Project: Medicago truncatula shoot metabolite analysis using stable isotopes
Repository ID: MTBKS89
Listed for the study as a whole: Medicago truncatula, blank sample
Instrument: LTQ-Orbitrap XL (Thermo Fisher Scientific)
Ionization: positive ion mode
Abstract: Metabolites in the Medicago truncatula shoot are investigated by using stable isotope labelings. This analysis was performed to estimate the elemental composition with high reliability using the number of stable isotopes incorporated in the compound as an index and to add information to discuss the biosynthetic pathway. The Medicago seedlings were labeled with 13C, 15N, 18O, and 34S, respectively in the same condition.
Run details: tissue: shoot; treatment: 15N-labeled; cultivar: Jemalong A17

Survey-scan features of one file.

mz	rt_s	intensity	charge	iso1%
325.088	786	1.1e5	2	24
298.186	788	5.6e5	1	16
217.107	788	3.8e5	1	10
323.093	788	3.5e5	-	-
647.173	788	3.5e5	1	24
646.176	788	3.0e5	1	6
345.095	788	1.1e5	-	-
195.088	793	5.8e5	-	-
322.096	793	2.8e5	-	-
289.084	797	3.0e5	1	12
288.087	797	2.2e5	-	-
273.076	797	1.5e5	-	-
296.171	801	2.4e5	1	15
284.134	803	3.2e5	1	12
468.154	803	2.3e5	-	-
289.090	803	1.5e5	1	13
268.139	806	3.1e5	1	11
173.073	806	1.9e5	-	-
263.139	806	1.2e5	-	-
273.095	808	2.7e5	1	12
203.082	808	2.4e5	-	-
243.126	808	1.3e5	-	-
167.013	810	3.1e5	-	-
160.108	810	2.0e5	-	-
358.208	810	1.4e5	1	17
163.099	810	1.2e5	-	-
237.087	812	7.2e5	1	12
238.084	812	1.3e5	-	-
205.133	812	1.2e5	-	-
222.089	814	6.7e5	1	12
204.079	814	2.0e5	1	13
175.087	815	1.5e5	1	9
419.132	817	4.3e5	1	14
191.118	817	1.3e5	-	-
282.155	819	5.8e5	1	12
287.110	819	2.1e5	-	-
196.155	819	2.0e5	1	8
229.107	819	1.1e5	-	-
402.197	821	3.7e5	1	15
342.140	821	1.9e5	1	10
798.289	823	2.7e5	1	33
781.262	823	2.2e5	1	36
328.083	823	1.7e5	1	11
803.244	823	1.5e5	1	37
144.048	823	1.4e5	-	-
410.108	823	1.3e5	2	30
348.129	824	1.9e5	1	21
321.106	826	1.4e5	1	13
195.088	829	5.8e5	-	-
254.161	829	1.3e5	-	-
298.150	831	1.7e5	-	-
151.549	835	4.2e5	-	-
471.028	835	1.1e5	-	-
310.186	837	5.8e5	1	12
312.202	837	5.7e5	1	13
284.171	837	5.2e5	1	14
282.155	837	4.5e5	1	13
105.091	837	2.2e5	-	-
264.105	837	2.0e5	-	-
265.129	837	1.2e5	1	12
375.160	839	2.8e5	2	28
486.216	839	2.0e5	-	-
151.549	841	6.6e5	2	12
160.555	841	6.6e5	2	12
575.258	841	6.4e5	-	-
529.181	841	5.1e5	1	22
172.063	841	4.2e5	2	13
145.050	841	3.8e5	1	7
498.140	841	3.5e5	1	15
469.187	841	2.5e5	1	18
546.172	841	2.4e5	1	17
268.176	841	2.2e5	1	13
489.193	841	2.0e5	1	16
472.189	841	1.5e5	-	-
288.074	841	1.5e5	-	-
361.133	841	1.5e5	-	-
322.035	841	1.4e5	-	-
267.082	841	1.3e5	-	-
313.088	841	1.3e5	-	-
462.255	841	1.3e5	-	-
345.158	841	1.1e5	-	-
250.078	841	1.1e5	-	-
307.070	843	4.4e5	1	10
289.071	843	2.7e5	1	11
237.087	843	1.8e5	1	10
195.088	845	5.9e5	-	-
346.129	847	7.3e5	1	13
342.141	847	5.4e5	1	14
345.132	847	3.7e5	1	12
343.138	847	1.6e5	1	12
369.108	847	1.1e5	-	-
102.034	849	2.5e5	-	-
459.157	849	2.0e5	-	-
458.160	849	1.4e5	-	-
461.151	851	1.2e5	-	-
460.154	851	1.1e5	-	-
305.121	853	5.8e5	1	12
300.166	853	3.5e5	1	10
301.105	853	3.4e5	1	15
139.052	853	1.1e5	-	-
157.029	855	3.4e5	-	-
273.077	855	2.9e5	1	11
158.081	855	1.8e5	-	-
373.126	855	1.8e5	-	-
156.032	855	1.7e5	-	-
272.079	855	1.4e5	-	-
320.134	855	1.4e5	-	-
295.059	855	1.1e5	-	-
342.116	855	1.1e5	-	-
219.149	858	1.1e5	-	-
253.128	860	7.1e5	1	11
275.110	860	4.8e5	1	11
270.155	860	3.8e5	1	13
166.555	860	1.1e5	2	11
186.956	862	6.1e5	-	-
232.980	862	4.0e5	1	6
158.962	862	3.3e5	-	-
267.144	862	1.4e5	-	-
289.131	862	1.3e5	1	15
227.983	862	1.3e5	-	-
325.113	862	1.2e5	1	13
347.095	862	1.1e5	-	-
262.088	864	1.9e5	1	12
263.085	864	1.7e5	1	12
354.176	867	1.7e5	-	-
328.161	867	1.7e5	-	-
459.157	867	1.3e5	-	-
120.021	869	1.2e5	-	-
308.134	871	2.1e5	-	-
202.987	871	1.4e5	-	-
386.166	873	4.4e5	1	15
369.140	873	3.9e5	1	13
391.122	873	2.4e5	1	17
144.048	873	1.4e5	-	-
298.150	873	1.1e5	-	-
342.213	876	5.5e5	1	14
312.129	876	3.1e5	1	12
135.102	876	2.5e5	-	-
257.118	876	1.3e5	-	-
144.048	878	5.7e5	1	6
263.096	878	1.8e5	-	-
342.140	880	3.1e5	1	15
166.086	880	1.8e5	-	-
347.095	880	1.2e5	-	-
325.150	880	1.1e5	-	-
195.088	882	5.9e5	-	-
327.069	882	3.4e5	1	13
305.087	882	2.1e5	1	12
402.234	882	2.0e5	-	-
372.187	884	1.9e5	-	-
391.088	884	1.8e5	1	17
247.090	884	1.6e5	-	-
246.093	884	1.1e5	-	-
438.143	886	2.9e5	1	16
336.166	889	2.6e5	1	15
273.097	889	2.2e5	-	-
185.544	889	2.0e5	2	14
111.044	889	1.9e5	-	-
255.087	889	1.6e5	-	-
452.177	891	4.3e5	1	22
121.086	891	1.9e5	-	-
305.077	895	2.6e5	1	15
102.034	897	3.0e5	-	-
167.083	900	6.7e5	-	-
125.986	900	3.0e5	-	-
184.003	900	1.1e5	-	-
237.087	902	2.8e5	1	11
121.078	902	2.3e5	-	-
348.148	902	1.5e5	-	-
120.081	902	1.5e5	-	-
313.090	905	1.9e5	-	-
342.213	905	1.3e5	-	-
319.137	907	5.6e5	1	10
167.014	907	2.8e5	-	-
289.092	907	2.0e5	-	-
457.184	907	1.9e5	-	-
505.205	907	1.5e5	-	-
456.187	907	1.1e5	-	-
131.049	908	2.9e5	-	-
167.077	908	2.8e5	1	15
416.213	908	2.7e5	1	19
167.071	908	2.3e5	-	-
121.079	908	2.1e5	-	-
251.036	908	2.1e5	-	-
463.231	908	1.8e5	1	32
493.188	908	1.8e5	-	-
492.190	908	1.6e5	-	-
167.070	908	1.6e5	-	-
167.063	908	1.5e5	-	-
167.095	908	1.5e5	-	-
167.102	908	1.5e5	-	-
349.093	908	1.3e5	-	-
462.234	908	1.2e5	-	-
149.060	910	7.3e5	1	10
564.266	910	6.7e5	-	-
333.160	910	6.7e5	1	21
166.090	910	4.5e5	-	-
166.082	910	4.2e5	-	-
103.054	910	4.2e5	1	5
489.164	910	3.7e5	1	31
